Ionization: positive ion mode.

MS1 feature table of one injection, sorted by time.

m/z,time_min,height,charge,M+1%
401.277,11.96,3.8e1,-,-
141.958,11.97,4.9e1,-,-
139.985,11.97,5.1e1,-,-
180.951,11.99,4.3e1,-,-
366.318,12.01,4.4e1,-,-
484.380,12.02,1.2e2,-,-
115.964,12.02,4.2e1,-,-
485.377,12.03,4.8e1,-,-
454.366,12.04,5.9e1,-,-
616.450,12.04,5.5e1,-,-
423.326,12.04,3.9e1,-,-
141.956,12.05,4.6e1,-,-
357.259,12.05,3.5e1,-,-
186.954,12.06,5.3e1,-,-
529.408,12.06,3.6e1,-,-
396.331,12.07,5.3e1,-,-
335.276,12.08,6.7e1,-,-
542.420,12.08,4.9e1,-,-
423.324,12.11,4.0e1,-,-
154.980,12.11,3.5e1,-,-
379.300,12.13,5.3e1,-,-
401.282,12.13,4.6e1,-,-
586.447,12.14,3.8e1,-,-
184.984,12.18,6.0e1,-,-
366.317,12.18,4.5e1,1,25
454.372,12.18,6.9e1,-,-
130.966,12.19,3.6e1,-,-
616.459,12.20,4.9e1,-,-
498.394,12.21,6.0e1,1,37
410.343,12.21,6.0e1,-,-
182.953,12.21,4.6e1,-,-
335.273,12.22,6.6e1,-,-
616.459,12.22,4.9e1,1,39
572.435,12.23,7.9e1,-,-
186.965,12.23,5.6e1,-,-
529.406,12.24,4.3e1,-,-
445.308,12.24,3.7e1,-,-
572.429,12.24,8.0e1,-,-
130.960,12.24,3.5e1,-,-
454.367,12.25,6.8e1,-,-
379.296,12.26,5.6e1,-,-
380.322,12.26,3.9e1,-,-
357.259,12.27,3.4e1,-,-
542.421,12.28,5.0e1,-,-
484.378,12.29,1.5e2,-,-
528.405,12.29,1.3e2,-,-
141.923,12.29,5.0e1,-,-
366.320,12.29,4.6e1,-,-
125.960,12.29,4.2e1,-,-
440.352,12.31,1.2e2,1,30
485.385,12.31,5.0e1,-,-
396.328,12.32,7.2e1,1,35
401.280,12.32,5.0e1,-,-
153.949,12.33,6.9e1,-,-
130.963,12.33,4.1e1,-,-
542.411,12.33,3.8e1,-,-
379.300,12.34,6.3e1,-,-
423.328,12.34,4.6e1,-,-
141.958,12.34,4.2e1,-,-
366.316,12.35,4.2e1,-,-
180.952,12.36,4.8e1,-,-
101.070,12.37,3.8e1,-,-
498.388,12.39,3.9e1,-,-
115.965,12.39,3.8e1,-,-
171.981,12.39,3.6e1,-,-
186.961,12.42,6.3e1,-,-
366.311,12.45,3.6e1,-,-
139.924,12.46,6.0e1,-,-
141.921,12.46,5.4e1,-,-
180.950,12.47,5.1e1,-,-
130.964,12.49,3.6e1,-,-
141.959,12.50,5.1e1,-,-
182.959,12.52,7.0e1,-,-
572.433,12.55,3.5e1,-,-
121.958,12.57,5.4e1,-,-
528.406,12.57,5.1e1,-,-
335.276,12.58,4.0e1,-,-
143.961,12.59,3.8e1,-,-
512.404,12.60,4.4e1,-,-
130.961,12.60,3.7e1,-,-
380.328,12.60,3.6e1,-,-
141.985,12.62,4.0e1,-,-
190.978,12.64,4.5e1,-,-
113.964,12.64,4.4e1,-,-
171.986,12.64,3.8e1,-,-
396.333,12.64,3.8e1,-,-
512.410,12.65,4.8e1,-,-
101.072,12.65,3.7e1,-,-
484.374,12.67,6.5e1,-,-
153.952,12.68,6.0e1,-,-
556.434,12.71,4.5e1,-,-
484.380,12.72,6.6e1,-,-
528.399,12.72,5.3e1,-,-
205.083,12.72,3.4e1,-,-
279.159,12.73,4.2e1,-,-
143.920,12.75,3.5e1,-,-
600.462,12.76,4.0e1,1,41
410.341,12.77,3.9e1,-,-
149.022,12.79,1.3e2,1,12
512.406,12.79,5.2e1,-,-
